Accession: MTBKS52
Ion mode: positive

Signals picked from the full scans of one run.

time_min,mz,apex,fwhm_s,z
5.85,185.018,9.2e0,8,-
5.86,128.952,3.7e1,4,-
5.87,156.964,1.8e1,6,-
5.88,139.996,1.2e1,6,-
5.89,100.511,1.5e1,5,-
5.91,110.013,2.8e1,6,-
5.93,102.022,1.3e1,4,-
5.94,141.965,6.0e1,10,-
5.94,182.986,2.7e1,2,-
5.97,111.515,1.3e1,7,-
5.97,102.010,1.2e1,3,-
5.97,113.024,8.1e0,3,-
5.98,156.970,2.4e1,9,-
5.99,172.975,1.2e1,9,-
6.00,236.932,1.6e1,4,-
6.00,112.958,1.3e1,3,-
6.05,159.968,2.5e1,6,-
6.05,434.236,7.9e1,4,1
6.05,502.162,1.6e1,6,-
6.05,503.189,8.1e0,5,-
6.10,671.194,1.1e1,3,-
6.10,113.013,9.7e0,5,-
6.11,100.019,6.1e0,4,-
6.11,200.999,1.5e1,6,-
6.12,113.969,4.9e1,7,-
6.12,112.963,1.0e1,6,-
6.14,111.984,1.7e1,5,-
6.15,112.015,4.8e1,7,-
6.16,112.019,3.8e1,4,-
6.16,109.027,4.7e0,3,-
6.18,141.961,6.4e1,4,-
6.18,114.969,9.7e0,6,-
6.19,119.057,7.1e0,6,-
6.20,110.020,3.7e1,17,-
6.20,1702.221,6.1e0,4,-
6.21,156.963,1.7e1,4,-
6.21,1705.184,9.6e0,6,-
6.27,199.991,1.4e1,4,-
6.28,111.526,1.5e1,3,-
6.28,112.517,9.7e0,3,-
6.29,139.027,1.1e1,2,-
6.30,114.966,9.9e0,3,-
6.31,399.172,1.6e1,5,-
6.31,102.507,5.7e0,4,-
6.32,112.013,5.4e1,3,-
6.32,145.928,1.6e1,4,-
6.32,126.965,5.1e0,4,-
6.33,156.983,2.3e1,3,-
6.33,172.976,9.1e0,5,-
6.34,669.187,3.9e1,5,-
6.34,149.952,1.4e1,4,-
6.36,110.016,3.9e1,3,-
6.37,223.988,7.1e0,4,-
6.38,141.962,6.0e1,8,-
6.38,139.029,1.7e1,4,-
6.41,112.018,5.2e1,7,-
6.43,102.516,6.6e0,5,-
6.43,1461.822,6.1e0,4,-
6.44,159.966,2.1e1,3,-
6.48,730.192,1.5e1,3,-
6.49,154.962,9.7e0,4,-
6.49,119.055,4.5e0,3,-
6.49,141.963,6.8e1,14,-
6.49,130.003,1.1e1,4,-
6.50,156.972,2.4e1,6,-
6.51,113.015,1.2e1,2,-
6.51,139.997,1.2e1,6,-
6.52,129.045,1.1e1,4,-
6.54,110.021,4.6e1,13,-
6.54,145.932,1.1e1,4,-
6.54,210.930,9.1e0,3,-
6.54,102.509,8.1e0,5,-
6.58,160.962,7.6e0,4,-
6.58,117.937,7.1e0,7,-
6.60,149.955,1.9e1,3,-
6.60,111.987,2.0e1,5,-
6.64,549.285,2.5e1,4,-
6.65,154.983,1.8e1,5,-
6.66,128.958,4.6e1,7,-
6.67,117.935,8.2e0,6,-
6.67,176.977,5.1e0,6,-
6.68,100.510,1.9e1,22,-
6.68,102.012,1.7e1,6,-
6.68,101.045,1.1e1,7,-
6.71,119.056,8.1e0,5,-
6.71,110.022,4.3e1,3,-
6.71,158.000,3.1e1,6,-
6.72,111.519,1.4e1,6,-
6.72,258.866,1.0e1,5,-
6.72,112.960,5.1e0,5,-
6.74,101.072,9.0e0,7,-
6.74,152.997,5.1e0,3,-
6.76,113.027,1.0e1,5,-
6.76,141.964,5.9e1,3,-
6.76,113.968,5.2e1,21,-
6.78,258.884,1.4e1,4,-
6.78,114.974,1.1e1,4,-
6.78,102.043,7.1e0,4,-
6.79,110.019,4.1e1,7,-
6.79,100.007,5.1e0,4,-
6.79,956.308,4.1e0,5,-
6.82,110.521,7.1e0,3,-
6.82,148.966,6.1e0,6,-
6.82,171.997,3.2e1,6,-
6.82,158.005,3.2e1,6,-
6.82,172.970,1.5e1,6,-
6.83,100.509,1.9e1,4,-
6.85,114.978,1.0e1,5,-
6.87,159.965,2.5e1,7,-
6.87,149.965,1.8e1,7,-
6.88,154.998,1.8e1,5,-
6.88,142.975,9.8e0,4,-
6.89,112.016,6.8e1,29,-
6.92,115.961,1.2e1,3,-
6.92,166.001,6.1e0,3,-
6.93,112.512,1.3e1,3,-
6.95,112.967,7.1e0,6,-
6.96,110.020,5.1e1,23,-
6.96,156.971,2.8e1,3,-
6.96,114.982,1.1e1,4,-
6.96,102.098,7.1e0,3,-
6.97,140.984,1.8e1,5,-
6.97,130.009,1.7e1,3,-
6.97,143.049,5.1e0,4,-
6.98,159.961,2.4e1,3,-
6.98,139.016,1.3e1,3,-
6.98,125.976,6.1e0,4,-
6.98,109.020,4.1e0,3,-
7.01,171.991,3.1e1,6,-
7.04,139.985,1.9e1,8,-
7.04,143.960,1.8e1,3,-
7.04,111.516,1.2e1,5,-
7.07,141.961,5.4e1,3,-
7.07,113.966,4.6e1,11,-
7.07,149.957,1.8e1,2,-
7.08,143.956,1.9e1,4,-
7.08,111.979,1.6e1,9,-
7.10,145.957,9.0e0,3,-
7.11,112.022,5.9e1,6,-
7.12,169.970,1.8e1,9,-
7.14,139.022,1.3e1,4,-
7.15,187.960,1.4e1,4,-
7.15,683.391,5.1e0,3,-
7.15,112.959,1.4e1,5,-
7.15,100.011,8.1e0,2,-
7.16,113.033,7.1e0,5,-
7.17,101.044,8.7e0,5,-
7.17,113.007,6.1e0,6,-
7.17,124.957,5.3e0,6,-
7.20,169.976,1.9e1,5,-
7.21,202.964,9.1e0,6,-
7.22,148.984,5.1e0,3,-
7.23,141.958,4.9e1,6,-
7.23,115.959,1.1e1,3,-
7.23,129.974,3.0e0,6,-
7.25,112.017,7.8e1,12,-
7.25,113.965,4.6e1,5,-
7.27,149.954,2.1e1,10,-
7.27,156.963,1.9e1,5,-
7.27,528.109,6.1e0,3,-
7.27,101.011,5.1e0,5,-
7.28,113.015,1.4e1,3,-
7.28,1066.413,4.1e0,2,-
7.31,158.003,3.5e1,10,-
7.31,112.519,1.4e1,7,-
7.31,139.027,1.1e1,4,-
7.33,112.020,7.5e1,4,-
7.37,184.983,3.3e1,4,-
7.37,149.961,2.3e1,5,-
7.37,102.018,1.0e1,3,-
7.37,113.965,4.9e1,4,-
7.38,139.985,1.6e1,4,-
7.38,113.015,1.1e1,3,-
7.40,111.984,2.0e1,3,-
7.42,453.764,4.5e0,4,-
7.42,112.016,6.7e1,5,-
7.43,128.947,3.3e1,7,-
7.44,304.882,7.2e0,4,-
7.45,124.958,6.2e0,7,-
7.45,100.004,4.4e0,4,-
7.46,101.008,5.1e0,5,-
7.46,188.973,4.1e0,4,-
7.48,967.714,3.0e0,5,-
7.48,141.962,6.3e1,6,-
7.48,110.022,4.6e1,15,-
7.48,185.985,9.1e0,5,-
7.49,102.018,1.1e1,6,-
7.50,171.994,2.9e1,4,-
7.50,154.985,2.6e1,4,-
7.50,111.987,1.3e1,3,-
7.51,303.901,1.7e1,4,-
7.51,101.064,1.3e1,3,-
7.52,117.941,8.1e0,3,-
7.52,208.942,5.8e0,5,-
7.53,149.944,1.6e1,5,-
7.53,140.994,1.9e1,5,-
7.54,143.955,1.6e1,6,-
7.55,112.018,8.1e1,23,-
7.55,100.512,2.8e1,10,-
7.56,139.988,1.1e1,5,-
7.56,101.080,7.1e0,4,-
7.56,109.527,5.0e0,4,-
7.56,425.784,3.0e0,3,-
7.57,172.981,1.6e1,7,-
7.57,196.008,3.0e0,5,-
7.58,102.029,9.5e0,4,-
7.59,158.005,2.9e1,13,-
7.59,274.860,6.1e0,6,-
7.59,100.508,2.3e1,4,-
7.60,119.053,1.1e1,4,-
7.61,202.957,1.0e1,4,-
7.63,156.984,2.2e1,5,-
7.63,241.887,2.1e1,4,-
7.63,102.102,7.1e0,4,-
7.64,143.976,1.3e1,4,-
7.64,115.965,1.1e1,6,-
7.65,111.520,2.3e1,14,-
7.66,113.966,4.1e1,16,-
7.67,112.522,1.5e1,6,-
7.68,129.048,9.5e0,2,-
7.68,143.044,7.5e0,4,-
7.69,308.132,1.1e1,5,-
7.69,273.083,4.0e1,4,-
7.71,105.065,8.5e0,5,-
7.73,128.953,5.8e1,7,-
7.73,171.999,2.8e1,5,-
7.74,139.995,1.4e1,3,-
7.74,110.510,6.1e0,3,-
7.75,110.020,4.6e1,5,-
7.76,113.019,1.0e1,5,-
7.77,140.946,5.1e0,5,-
7.78,102.010,6.1e0,10,-
7.79,199.992,1.8e1,5,-
7.79,112.971,1.0e1,3,-
7.80,141.967,7.0e1,4,-
7.80,128.958,4.5e1,4,-
7.80,113.015,1.4e1,5,-
7.81,179.154,1.0e1,3,-
7.82,110.517,8.1e0,4,-
7.82,119.066,8.1e0,3,-
7.83,112.015,8.0e1,3,-
7.85,234.940,8.2e0,5,-
7.85,160.987,7.1e0,3,-
7.86,159.966,2.7e1,4,-
7.88,113.966,4.4e1,2,-
7.88,114.972,1.5e1,5,-
7.88,139.040,1.3e1,4,-
7.89,112.518,1.1e1,5,-
7.90,187.963,1.1e1,7,-
7.91,171.989,3.0e1,7,-
7.91,100.509,2.2e1,10,-
7.92,608.315,4.6e1,3,-
7.92,158.010,2.4e1,6,-
7.92,102.032,1.3e1,5,-
7.93,303.109,7.1e0,5,-
7.94,112.021,7.9e1,5,-
7.94,257.230,4.8e1,3,-
7.95,182.978,3.7e1,5,-
7.95,145.925,8.1e0,4,-
7.95,566.306,7.2e0,6,-
7.96,679.265,5.2e1,4,-
7.96,140.997,1.3e1,4,-
7.96,130.003,1.1e1,4,-
7.97,141.961,7.3e1,4,-
7.97,113.966,4.3e1,4,-
7.97,165.990,1.1e1,6,-
7.97,139.992,2.0e1,7,-
7.97,115.966,1.0e1,5,-
7.98,547.304,3.3e1,3,-
7.99,154.985,2.9e1,6,-
8.00,128.955,5.8e1,12,-
8.00,511.254,4.1e0,5,-
8.01,258.910,1.1e1,4,-
8.01,117.938,8.1e0,5,-
8.01,185.996,6.1e0,6,-
8.03,141.964,7.0e1,13,-
8.03,171.997,2.8e1,6,-
8.04,156.973,2.6e1,8,-
8.04,172.962,1.0e1,6,-
8.05,146.974,9.1e0,4,-
8.07,130.008,1.5e1,5,-
8.08,128.959,5.3e1,7,-
8.08,113.962,4.7e1,7,-
8.08,112.019,8.1e1,7,-
8.08,100.513,2.4e1,7,-
8.09,137.981,5.1e0,4,-
8.10,114.969,1.1e1,5,-
8.10,286.897,9.1e0,5,-
8.12,145.920,8.5e0,6,-
8.12,190.988,6.1e0,4,-
8.13,143.964,2.2e1,3,-
8.13,100.510,2.6e1,12,-
8.15,112.016,7.4e1,3,-
8.15,223.986,1.6e1,4,-
8.16,154.992,3.3e1,9,-
8.16,112.521,1.2e1,5,-
8.18,112.967,1.3e1,8,-
8.19,125.960,6.6e0,7,-
8.19,148.963,8.1e0,3,-
8.20,110.020,4.5e1,4,-
8.20,114.973,1.2e1,4,-
8.20,186.014,4.1e0,4,-
8.21,141.011,8.1e0,3,-
8.22,139.987,2.3e1,4,-
8.22,131.978,4.1e0,6,-
8.25,146.976,6.2e0,3,-
8.25,202.008,5.1e0,5,-
8.28,141.966,6.9e1,5,-
8.28,100.021,8.1e0,5,-
8.29,200.016,9.1e0,5,-
8.30,111.523,3.1e1,5,-
8.30,113.013,1.6e1,3,-
8.30,154.990,2.9e1,4,-
8.30,172.974,2.8e1,2,-
8.31,149.955,2.1e1,3,-
8.32,101.082,7.4e0,3,-
8.32,185.987,6.1e0,5,-
8.33,182.987,4.0e1,4,-
8.33,111.520,2.4e1,4,-
8.33,159.982,2.1e1,2,-
8.34,101.005,4.1e0,5,-
8.35,156.973,3.0e1,3,-
8.35,160.958,7.1e0,5,-
8.36,128.956,5.0e1,4,-
8.36,100.510,2.6e1,6,-
8.37,111.521,2.4e1,5,-
8.39,113.966,4.4e1,10,-
8.39,130.010,1.2e1,4,-
8.39,181.132,1.2e1,4,-
8.41,184.987,4.5e1,10,-
8.41,286.883,9.0e0,5,-
8.41,111.985,1.3e1,5,-
8.41,102.089,5.2e0,6,-
8.43,494.815,6.1e0,4,-
8.44,303.892,2.3e1,6,-
8.45,139.982,1.5e1,3,-
8.46,200.015,8.1e0,3,-
8.46,306.901,9.0e0,4,-
8.48,131.970,5.1e0,3,-
8.50,141.966,7.1e1,11,-
8.52,102.095,5.2e0,4,-
8.54,199.993,2.2e1,4,-
8.55,129.041,1.0e1,5,-
8.56,184.977,3.9e1,4,-
8.57,110.021,5.5e1,13,-
8.57,127.976,5.1e0,4,-
8.57,182.983,4.7e1,7,-
8.59,260.910,4.1e0,4,-
8.60,100.510,2.8e1,6,-
8.60,114.976,1.1e1,7,-
8.61,111.517,2.8e1,4,-
8.61,112.518,2.1e1,3,-
8.62,117.939,7.2e0,4,-
8.62,147.988,5.2e0,3,-
8.62,119.053,5.1e0,4,-
8.63,231.952,5.1e0,5,-
8.64,110.019,5.8e1,5,-
8.64,187.964,9.7e0,7,-
8.66,241.887,4.3e1,3,-
8.66,182.984,4.0e1,7,-
8.67,100.509,2.9e1,10,-
8.67,259.922,6.1e0,5,-
8.69,253.915,9.9e0,4,-
8.70,242.874,8.4e0,4,-
8.70,237.934,7.1e0,3,-
8.72,151.966,7.1e0,4,-
8.73,114.968,1.0e1,3,-
8.73,131.974,1.1e1,5,-
8.74,159.964,2.5e1,6,-
8.75,259.871,4.1e0,5,-
8.76,141.965,7.0e1,3,-
8.76,113.965,4.5e1,3,-
8.77,140.999,1.3e1,5,-
8.77,129.953,3.0e0,4,-
8.78,195.918,5.1e0,5,-
8.79,114.962,4.1e0,4,-
8.79,145.940,2.0e1,5,-
8.79,275.887,1.1e1,4,-
8.80,303.877,1.8e1,3,-
8.80,143.038,7.1e0,4,-
8.84,130.007,1.1e1,8,-
8.84,186.000,7.1e0,4,-
8.86,114.971,1.3e1,4,-
8.89,143.984,1.2e1,5,-
8.90,241.881,2.9e1,6,-
8.90,149.957,1.6e1,5,-
8.92,110.523,9.1e0,4,-
8.92,147.955,7.1e0,4,-
8.93,141.014,9.1e0,5,-
8.93,114.021,9.1e0,4,-
8.94,117.954,7.1e0,4,-
8.95,112.522,1.7e1,5,-
8.95,155.988,7.2e0,5,-
8.95,204.974,6.1e0,5,-
8.95,113.966,5.5e1,11,-
8.96,184.987,5.6e1,15,-
8.96,144.984,1.2e1,4,-
8.97,156.970,3.2e1,4,-
8.97,153.989,1.1e1,6,-
8.98,141.962,6.8e1,3,-
